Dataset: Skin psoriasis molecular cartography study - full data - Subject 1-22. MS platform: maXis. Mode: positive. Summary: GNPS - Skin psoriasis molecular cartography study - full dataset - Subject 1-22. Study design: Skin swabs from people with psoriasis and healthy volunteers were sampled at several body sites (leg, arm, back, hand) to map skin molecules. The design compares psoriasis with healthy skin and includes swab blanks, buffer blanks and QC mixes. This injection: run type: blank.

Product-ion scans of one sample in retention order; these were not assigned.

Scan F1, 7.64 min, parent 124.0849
Mz = [124.087,84.053,83.058];
relInt = [100,2,1];

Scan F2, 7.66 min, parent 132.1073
Mz = [86.095,87.094,129.094];
relInt = [100,79,68];

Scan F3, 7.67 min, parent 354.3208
Mz = [331.301,354.317,332.305,349.313,313.288,333.298,147.079,95.013,113.079,97.100];
relInt = [100,81,21,15,13,8,6,6,5,4];

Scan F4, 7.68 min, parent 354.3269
Mz = [331.303,313.294,332.303,333.301,95.016,314.294,99.060,113.079,349.313,131.085];
relInt = [100,21,20,8,8,7,7,6,6,5];

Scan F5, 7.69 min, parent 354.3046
Mz = [331.304,332.305,313.289,349.312,99.064,117.076,131.086,97.049,127.149,314.286];
relInt = [100,22,13,11,8,8,6,5,5,5];

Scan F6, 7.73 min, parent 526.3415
Mz = [168.036,151.011,169.029,382.296,381.288,168.077,327.207,169.061,253.983,382.326];
relInt = [100,24,18,17,16,16,15,14,14,12];

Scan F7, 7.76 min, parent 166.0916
Mz = [124.085,81.046,125.068,82.028,111.075];
relInt = [100,52,40,37,27];

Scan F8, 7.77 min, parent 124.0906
Mz = [124.086,123.089,124.036,124.215,124.392];
relInt = [100,20,6,2,1];

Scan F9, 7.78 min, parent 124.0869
Mz = [124.087,84.040];
relInt = [100,1];

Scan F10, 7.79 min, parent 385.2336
Mz = [385.233,383.313,168.032,338.115,383.273,326.148,383.205,320.747,226.104,101.073];
relInt = [100,19,16,13,12,12,10,10,9,6];

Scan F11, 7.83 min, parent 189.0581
Mz = [147.051,172.039,173.029,135.116,104.043,129.032,147.937,159.085,103.047,114.088];
relInt = [100,81,62,24,24,23,21,20,18,17];

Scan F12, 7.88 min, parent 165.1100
Mz = [165.113,124.084,149.090,162.009];
relInt = [100,43,34,29];

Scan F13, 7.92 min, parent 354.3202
Mz = [331.303,354.322,332.306,313.292,99.062,349.313,148.085,251.284,265.111,260.046];
relInt = [100,68,29,12,8,7,5,4,4,4];

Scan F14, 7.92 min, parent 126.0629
Mz = [125.081,126.064,125.036,126.093];
relInt = [100,51,26,9];

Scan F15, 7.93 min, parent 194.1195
Mz = [168.074,172.974];
relInt = [100,79];

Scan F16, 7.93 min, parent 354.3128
Mz = [331.303,354.316,332.309,313.292,349.313,167.185,255.128,350.317,147.084,336.214];
relInt = [100,99,24,16,8,7,6,5,5,5];

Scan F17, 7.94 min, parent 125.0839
Mz = [124.086,125.079,125.032,124.036,124.159];
relInt = [100,35,3,3,2];

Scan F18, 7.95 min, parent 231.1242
Mz = [231.125,173.034,184.886,190.053];
relInt = [100,45,31,31];

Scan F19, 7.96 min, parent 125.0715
Mz = [125.071,83.056];
relInt = [100,15];

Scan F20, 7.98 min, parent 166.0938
Mz = [166.097,124.087,151.015,120.075,107.059,125.072];
relInt = [100,28,5,4,2,2];

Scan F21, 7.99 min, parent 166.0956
Mz = [166.098,124.088,125.076,91.048,97.040,107.061];
relInt = [100,30,14,11,11,9];

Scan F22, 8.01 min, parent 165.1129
Mz = [165.112,124.088,84.047];
relInt = [100,33,20];

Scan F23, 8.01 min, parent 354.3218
Mz = [331.300,313.294,332.307,349.314,131.090,99.062,350.329,314.292,77.007,145.113];
relInt = [100,37,20,15,9,8,6,6,5,4];

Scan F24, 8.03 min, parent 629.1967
Mz = [372.103,355.074,371.101,356.075,359.032,267.000,223.059,373.090,445.111,281.048];
relInt = [100,89,76,74,71,69,67,41,38,37];

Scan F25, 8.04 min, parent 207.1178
Mz = [165.115,166.092,150.069,136.059,146.053,168.057,96.077];
relInt = [100,37,36,25,25,20,12];

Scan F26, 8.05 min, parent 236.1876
Mz = [86.093,177.167,195.947,221.098];
relInt = [100,53,39,31];

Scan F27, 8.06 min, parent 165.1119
Mz = [165.114,124.086];
relInt = [100,82];

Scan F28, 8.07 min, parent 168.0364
Mz = [168.036,151.008,124.085];
relInt = [100,39,11];

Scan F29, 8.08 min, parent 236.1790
Mz = [86.097,87.099,176.088,195.936];
relInt = [100,65,45,43];

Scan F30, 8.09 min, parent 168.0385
Mz = [168.038,151.005,125.073,150.064,150.105];
relInt = [100,17,13,12,9];

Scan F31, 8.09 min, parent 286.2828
Mz = [286.285,187.096,247.237,181.079,228.962];
relInt = [100,43,38,25,20];

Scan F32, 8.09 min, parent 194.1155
Mz = [194.118,135.081,177.111,152.095];
relInt = [100,19,18,13];

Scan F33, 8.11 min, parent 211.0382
Mz = [168.077,193.067,170.058,168.104,151.069];
relInt = [100,26,20,17,12];

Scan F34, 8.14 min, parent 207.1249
Mz = [207.122,165.118,166.095,80.949,104.049,124.095];
relInt = [100,14,11,9,7,5];

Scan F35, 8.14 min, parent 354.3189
Mz = [331.303,354.319,332.310,313.289,349.317,147.081,113.083,131.087,333.305,231.220];
relInt = [100,73,28,12,11,7,7,6,6,5];

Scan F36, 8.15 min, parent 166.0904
Mz = [124.085,150.070,124.047,147.056];
relInt = [100,16,13,4];

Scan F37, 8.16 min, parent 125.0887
Mz = [124.087,125.083,124.039,123.963];
relInt = [100,31,3,2];

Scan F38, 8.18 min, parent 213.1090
Mz = [213.112,109.070,185.532,195.011];
relInt = [100,26,24,14];

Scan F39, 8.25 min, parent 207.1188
Mz = [165.111,166.101,165.090,109.110,148.098,188.067,149.072,169.202];
relInt = [100,78,27,25,21,20,19,9];

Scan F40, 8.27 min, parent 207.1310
Mz = [165.111,166.096,164.105,148.090,147.048,125.071,189.055,139.107];
relInt = [100,43,28,25,24,15,13,10];

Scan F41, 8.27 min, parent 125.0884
Mz = [125.085,115.961];
relInt = [100,12];

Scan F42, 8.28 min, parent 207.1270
Mz = [207.124,165.111,124.087,166.096,165.080,190.094,164.079,179.107,166.120,148.083];
relInt = [100,33,11,10,9,6,6,6,5,5];

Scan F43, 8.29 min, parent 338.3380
Mz = [338.342,321.319,135.112,97.106,263.134,225.230,279.119,304.312,169.036,198.185];
relInt = [100,17,16,12,10,10,9,9,8,8];

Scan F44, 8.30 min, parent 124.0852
Mz = [124.086,124.037,123.088,124.115,123.967];
relInt = [100,11,1,1,1];

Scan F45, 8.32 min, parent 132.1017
Mz = [132.099,86.096,87.093];
relInt = [100,31,17];

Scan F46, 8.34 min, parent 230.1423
Mz = [230.139,148.088,171.988,173.029,190.100];
relInt = [100,10,8,7,7];

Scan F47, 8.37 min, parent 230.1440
Mz = [82.946,154.953];
relInt = [100,68];

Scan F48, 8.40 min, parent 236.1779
Mz = [86.096,219.040,193.129,191.014];
relInt = [100,20,17,11];

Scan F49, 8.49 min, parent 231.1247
Mz = [231.124,149.068,187.112,107.061,173.034];
relInt = [100,24,23,17,16];

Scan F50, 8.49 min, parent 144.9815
Mz = [144.983,121.965,104.047,85.039,102.068,103.047,122.968];
relInt = [100,54,47,21,16,10,8];

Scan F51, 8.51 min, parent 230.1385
Mz = [230.140,159.096,221.945,148.081,212.101,103.044,189.120,187.067,99.950,184.213];
relInt = [100,23,20,19,16,15,14,12,12,10];

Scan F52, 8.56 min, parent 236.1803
Mz = [236.184,86.097,187.229,195.099,177.075];
relInt = [100,64,26,24,17];

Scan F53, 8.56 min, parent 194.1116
Mz = [194.114,176.072,126.064];
relInt = [100,21,6];

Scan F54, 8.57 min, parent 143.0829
Mz = [101.070,143.083,96.029];
relInt = [100,77,19];

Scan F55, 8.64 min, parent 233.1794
Mz = [86.096,181.965,190.899,173.089];
relInt = [100,93,82,78];

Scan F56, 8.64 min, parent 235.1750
Mz = [86.097,87.097,177.098,176.078,193.110];
relInt = [100,11,10,9,7];

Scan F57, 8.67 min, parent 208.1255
Mz = [165.114,150.064,148.094,208.127,149.063,166.097,168.077,150.101,151.067,193.079];
relInt = [100,56,53,47,41,40,36,27,23,23];

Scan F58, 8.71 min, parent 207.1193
Mz = [165.112,166.096,149.084,148.088,150.068,162.103,104.043,164.125];
relInt = [100,81,32,24,24,19,18,16];

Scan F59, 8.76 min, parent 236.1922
Mz = [87.099,192.072,86.095,161.078,194.130,191.004];
relInt = [100,34,27,27,24,22];

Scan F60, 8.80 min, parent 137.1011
Mz = [136.086,137.105,136.022,137.030];
relInt = [100,72,42,31];
